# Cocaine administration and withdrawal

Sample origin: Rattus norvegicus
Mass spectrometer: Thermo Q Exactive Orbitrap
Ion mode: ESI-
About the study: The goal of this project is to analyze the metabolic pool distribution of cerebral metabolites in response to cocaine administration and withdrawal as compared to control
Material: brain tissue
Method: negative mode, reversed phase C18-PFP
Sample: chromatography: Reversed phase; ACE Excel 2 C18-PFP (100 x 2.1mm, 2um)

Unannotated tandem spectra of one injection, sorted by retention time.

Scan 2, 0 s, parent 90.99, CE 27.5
58.97 5 / 70.99 8 / 88.92 4 / 90.87 100

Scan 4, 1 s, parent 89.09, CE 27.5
87.93 7 / 88.97 100

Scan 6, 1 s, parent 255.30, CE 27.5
172.83 1 / 183.17 4 / 193.20 18 / 210.94 22 / 214.94 1 / 219.93 7
222.05 6 / 224.82 2 / 225.65 3 / 227.36 3 / 236.81 100 / 237.98 14
243.15 6 / 246.48 2 / 255.12 21

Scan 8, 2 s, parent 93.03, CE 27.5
92.93 100

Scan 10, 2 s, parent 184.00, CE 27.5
57.11 6 / 68.96 13 / 84.10 6 / 89.01 100 / 93.11 6 / 94.16 6
100.96 11 / 108.80 6 / 111.11 8 / 112.20 9 / 124.18 9 / 125.07 12
133.19 4 / 136.89 17 / 139.00 93 / 139.88 11 / 154.92 21 / 155.63 4
165.08 87 / 166.02 7 / 166.99 8 / 175.88 5

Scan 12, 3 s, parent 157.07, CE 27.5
95.13 1 / 98.95 1 / 110.98 1 / 111.97 1 / 112.94 11 / 113.88 2
115.09 2 / 127.91 1 / 138.92 9 / 139.98 1 / 157.00 100

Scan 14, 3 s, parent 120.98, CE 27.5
76.93 3 / 92.81 1 / 120.94 100

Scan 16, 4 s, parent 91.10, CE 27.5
59.02 5 / 70.96 9 / 89.04 5 / 91.01 100

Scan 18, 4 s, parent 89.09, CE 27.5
88.01 9 / 88.93 100

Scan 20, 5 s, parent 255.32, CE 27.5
87.11 1 / 112.89 6 / 143.17 2 / 157.32 1 / 178.95 2 / 180.05 1
183.30 2 / 185.92 1 / 186.98 1 / 209.88 5 / 210.82 3 / 212.30 2
227.09 1 / 232.22 5 / 236.23 12 / 236.86 100 / 238.20 5 / 238.90 2
244.92 10 / 245.93 6 / 247.01 3

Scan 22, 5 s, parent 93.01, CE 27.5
92.96 100

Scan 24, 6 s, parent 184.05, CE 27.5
57.17 12 / 59.17 6 / 69.06 11 / 82.96 9 / 89.07 56 / 94.98 5
96.78 8 / 100.78 21 / 113.08 10 / 120.88 13 / 125.06 6 / 133.08 4
137.34 20 / 139.08 100 / 140.13 21 / 153.06 13 / 154.44 8 / 155.14 14
165.11 80 / 166.11 14 / 166.94 12 / 184.06 14

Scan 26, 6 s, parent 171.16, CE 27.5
74.95 4 / 75.79 2 / 96.05 1 / 99.05 1 / 124.90 14 / 127.00 23
138.80 1 / 140.07 2 / 141.33 3 / 142.93 1 / 149.97 1 / 152.01 4
153.09 34 / 153.98 12 / 155.82 1 / 171.09 100

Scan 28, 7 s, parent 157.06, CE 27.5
98.14 2 / 100.87 2 / 110.99 2 / 112.95 8 / 114.05 1 / 114.95 2
127.04 2 / 128.17 1 / 135.10 1 / 137.08 1 / 138.93 8 / 157.02 100

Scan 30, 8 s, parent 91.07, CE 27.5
58.95 7 / 70.93 8 / 89.09 4 / 90.92 100

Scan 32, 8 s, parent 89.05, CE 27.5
70.98 2 / 88.93 100

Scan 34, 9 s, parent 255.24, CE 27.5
110.97 2 / 136.77 1 / 139.10 9 / 177.87 2 / 180.96 5 / 193.20 3
195.00 3 / 199.05 2 / 209.30 9 / 210.85 7 / 222.04 5 / 224.77 6
225.89 2 / 228.25 4 / 234.23 4 / 236.89 100 / 237.90 2 / 246.90 4
255.18 51

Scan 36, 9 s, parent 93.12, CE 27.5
92.88 100

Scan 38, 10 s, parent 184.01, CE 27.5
69.07 16 / 88.99 39 / 97.05 4 / 99.20 7 / 101.11 15 / 102.74 5
107.09 5 / 111.01 5 / 113.10 4 / 121.11 10 / 123.80 3 / 124.88 4
138.99 100 / 140.05 6 / 141.22 17 / 154.02 3 / 155.16 6 / 165.00 32
166.06 9 / 167.15 4 / 168.17 2 / 173.93 5

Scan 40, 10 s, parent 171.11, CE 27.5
73.22 1 / 74.94 5 / 81.87 1 / 99.09 1 / 110.85 1 / 112.05 1
112.95 1 / 125.00 9 / 126.25 8 / 127.12 34 / 127.91 4 / 141.00 1
142.09 1 / 143.01 5 / 150.01 1 / 152.12 4 / 152.99 16 / 154.12 3
171.12 100

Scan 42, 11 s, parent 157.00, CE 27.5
82.99 1 / 95.08 1 / 97.94 2 / 98.91 1 / 100.93 1 / 111.15 3
112.55 3 / 113.18 11 / 113.94 2 / 129.13 1 / 137.88 1 / 139.03 5
157.08 100

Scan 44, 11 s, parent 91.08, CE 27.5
58.96 5 / 71.04 9 / 88.91 4 / 90.99 100

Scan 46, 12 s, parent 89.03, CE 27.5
87.95 8 / 88.87 100

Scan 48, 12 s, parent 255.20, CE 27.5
145.10 2 / 153.13 1 / 164.11 1 / 165.11 11 / 166.11 1 / 170.97 2
191.88 1 / 193.28 2 / 209.14 5 / 211.02 19 / 212.05 2 / 222.08 2
226.86 5 / 227.82 2 / 233.96 6 / 235.80 19 / 236.85 100 / 238.00 12
245.88 1 / 255.08 31

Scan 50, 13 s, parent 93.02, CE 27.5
91.87 1 / 92.88 100

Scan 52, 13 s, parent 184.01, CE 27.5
57.08 24 / 63.88 11 / 68.81 17 / 73.19 9 / 88.94 97 / 91.96 6
97.11 20 / 112.14 10 / 113.16 10 / 116.83 12 / 121.24 11 / 125.13 31
137.05 21 / 138.91 100 / 144.92 7 / 154.14 6 / 156.96 6 / 165.04 91
166.14 17 / 167.03 6 / 167.94 12 / 179.85 5

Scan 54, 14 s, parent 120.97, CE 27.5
76.95 3 / 92.98 1 / 101.03 1 / 120.91 100

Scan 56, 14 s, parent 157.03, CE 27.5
110.93 2 / 112.11 1 / 113.04 8 / 114.07 1 / 137.90 1 / 139.00 6
157.07 100

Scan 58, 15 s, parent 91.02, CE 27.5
58.97 6 / 70.95 6 / 89.01 2 / 90.96 100

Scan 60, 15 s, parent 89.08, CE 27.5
70.93 1 / 88.98 100

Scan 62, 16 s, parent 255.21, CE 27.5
140.06 4 / 143.11 2 / 165.01 1 / 167.27 2 / 176.27 3 / 192.24 2
197.19 7 / 207.10 3 / 209.88 4 / 211.25 15 / 212.22 9 / 224.79 13
225.95 2 / 228.10 2 / 232.21 5 / 233.97 11 / 236.34 24 / 237.01 100
237.86 15 / 239.08 2 / 245.95 6 / 255.08 44

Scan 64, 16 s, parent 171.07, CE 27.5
58.86 1 / 75.04 2 / 86.95 1 / 101.11 1 / 109.01 1 / 113.01 2
125.42 2 / 126.90 14 / 133.96 4 / 135.27 1 / 141.04 1 / 142.89 1
149.96 1 / 151.93 10 / 152.99 17 / 154.09 6 / 171.06 100

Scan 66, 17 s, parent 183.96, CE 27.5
57.09 12 / 68.87 6 / 88.98 42 / 106.96 4 / 109.06 4 / 113.04 4
120.49 5 / 121.68 4 / 124.85 6 / 137.26 5 / 138.99 100 / 139.96 9
140.97 12 / 147.29 5 / 150.86 3 / 151.82 3 / 155.11 5 / 155.94 6
161.99 2 / 164.93 74 / 165.77 14 / 166.96 5

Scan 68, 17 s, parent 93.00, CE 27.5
92.91 100

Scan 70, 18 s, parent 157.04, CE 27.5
101.08 1 / 111.07 2 / 112.10 1 / 112.97 6 / 128.03 1 / 129.09 1
137.97 2 / 138.94 4 / 157.04 100

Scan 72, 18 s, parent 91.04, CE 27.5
58.96 4 / 70.92 9 / 88.78 3 / 90.91 100

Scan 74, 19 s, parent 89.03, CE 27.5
87.84 8 / 88.96 100

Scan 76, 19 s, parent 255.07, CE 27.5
110.83 7 / 112.96 2 / 148.96 3 / 154.99 1 / 181.84 1 / 191.19 2
192.13 7 / 198.79 2 / 208.21 2 / 209.23 1 / 211.09 3 / 222.24 1
224.03 2 / 226.11 2 / 227.63 5 / 233.67 3 / 236.77 100 / 237.87 12
239.28 1 / 242.58 2 / 244.84 4 / 255.11 26

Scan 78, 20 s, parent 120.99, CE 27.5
77.01 4 / 120.95 100

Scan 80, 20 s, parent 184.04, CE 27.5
88.95 30 / 92.19 2 / 97.26 6 / 102.01 4 / 112.93 3 / 113.93 4
114.98 3 / 121.22 3 / 123.81 3 / 125.04 17 / 136.98 6 / 137.97 3
139.04 100 / 139.90 12 / 140.97 10 / 151.00 9 / 151.62 5 / 155.11 8
164.00 4 / 165.24 60 / 168.89 6 / 183.96 3

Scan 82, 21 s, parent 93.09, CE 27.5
92.87 100

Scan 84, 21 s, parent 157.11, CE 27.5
58.99 1 / 72.97 1 / 101.01 1 / 111.09 1 / 113.00 9 / 114.09 2
114.87 2 / 128.99 1 / 138.92 3 / 139.74 1 / 156.98 100

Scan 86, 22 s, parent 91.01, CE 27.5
58.91 4 / 61.03 1 / 70.93 9 / 89.09 5 / 90.88 100

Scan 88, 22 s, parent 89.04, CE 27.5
88.03 9 / 88.92 100

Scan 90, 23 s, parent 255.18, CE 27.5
127.90 6 / 134.10 4 / 136.92 4 / 167.17 5 / 183.06 2 / 192.25 4
196.95 3 / 210.21 2 / 211.09 23 / 219.22 4 / 223.09 4 / 226.25 1
232.80 5 / 236.12 27 / 236.91 100 / 237.88 23 / 240.16 11 / 245.88 5
246.79 15 / 255.17 69

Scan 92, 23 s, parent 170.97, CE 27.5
85.17 1 / 89.06 1 / 99.16 1 / 108.99 2 / 111.97 1 / 125.06 3
126.24 7 / 127.05 17 / 127.92 1 / 129.11 1 / 134.06 1 / 134.85 1
140.03 1 / 143.07 1 / 152.20 7 / 153.02 18 / 171.12 100

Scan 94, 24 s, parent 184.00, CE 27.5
73.01 9 / 89.00 62 / 100.97 43 / 111.11 10 / 112.09 13 / 113.18 7
121.10 4 / 122.49 10 / 123.33 10 / 124.14 18 / 139.02 100 / 140.04 33
140.94 23 / 150.97 5 / 152.29 6 / 155.07 11 / 164.95 81 / 165.89 20
167.02 16 / 169.20 6 / 173.86 5 / 181.49 7

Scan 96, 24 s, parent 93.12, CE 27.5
92.88 100

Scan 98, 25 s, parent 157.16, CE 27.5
98.96 1 / 100.88 1 / 109.09 1 / 111.96 1 / 113.02 9 / 116.71 2
138.09 2 / 139.03 5 / 140.04 1 / 157.03 100

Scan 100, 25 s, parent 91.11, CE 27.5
58.88 5 / 70.95 8 / 88.96 5 / 90.98 100

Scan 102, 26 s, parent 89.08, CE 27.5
59.02 1 / 88.96 100

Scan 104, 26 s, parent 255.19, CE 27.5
182.98 5 / 184.12 2 / 194.08 4 / 209.87 1 / 211.01 5 / 217.32 2
233.91 2 / 235.94 13 / 236.88 100 / 237.93 15 / 241.89 13 / 246.18 8
247.01 11 / 255.14 19

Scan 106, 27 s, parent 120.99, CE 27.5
76.86 2 / 78.00 1 / 120.99 100

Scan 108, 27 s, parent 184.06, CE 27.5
57.11 4 / 69.09 10 / 89.06 90 / 96.90 5 / 98.02 4 / 101.07 19
107.06 8 / 124.00 2 / 125.02 8 / 139.10 99 / 139.91 15 / 141.14 18
147.16 7 / 153.01 20 / 153.82 9 / 155.09 12 / 165.14 100 / 166.07 11
167.14 4 / 169.25 8

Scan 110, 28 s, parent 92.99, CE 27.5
92.88 100

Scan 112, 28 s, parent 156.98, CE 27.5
110.96 1 / 112.97 9 / 116.97 2 / 127.99 1 / 130.97 1 / 138.08 1
138.91 8 / 157.02 100

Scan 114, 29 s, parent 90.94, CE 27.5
59.05 7 / 70.97 9 / 88.92 4 / 90.91 100

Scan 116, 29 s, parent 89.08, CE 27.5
88.04 12 / 88.91 100

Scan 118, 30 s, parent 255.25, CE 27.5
112.97 1 / 127.31 2 / 140.11 2 / 164.71 3 / 170.12 5 / 180.14 4
184.32 1 / 198.97 4 / 209.88 4 / 210.95 9 / 211.79 2 / 227.11 5
233.02 2 / 236.34 10 / 236.98 100 / 237.97 13 / 239.21 3 / 240.33 4
246.00 3 / 246.92 2 / 254.96 23

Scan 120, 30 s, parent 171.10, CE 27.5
64.57 1 / 75.01 1 / 81.03 1 / 86.76 2 / 95.01 1 / 99.87 1
100.94 3 / 108.88 1 / 112.66 1 / 125.07 9 / 125.91 6 / 127.02 23
128.13 1 / 142.95 3 / 152.08 10 / 152.86 16 / 154.03 7 / 171.09 100
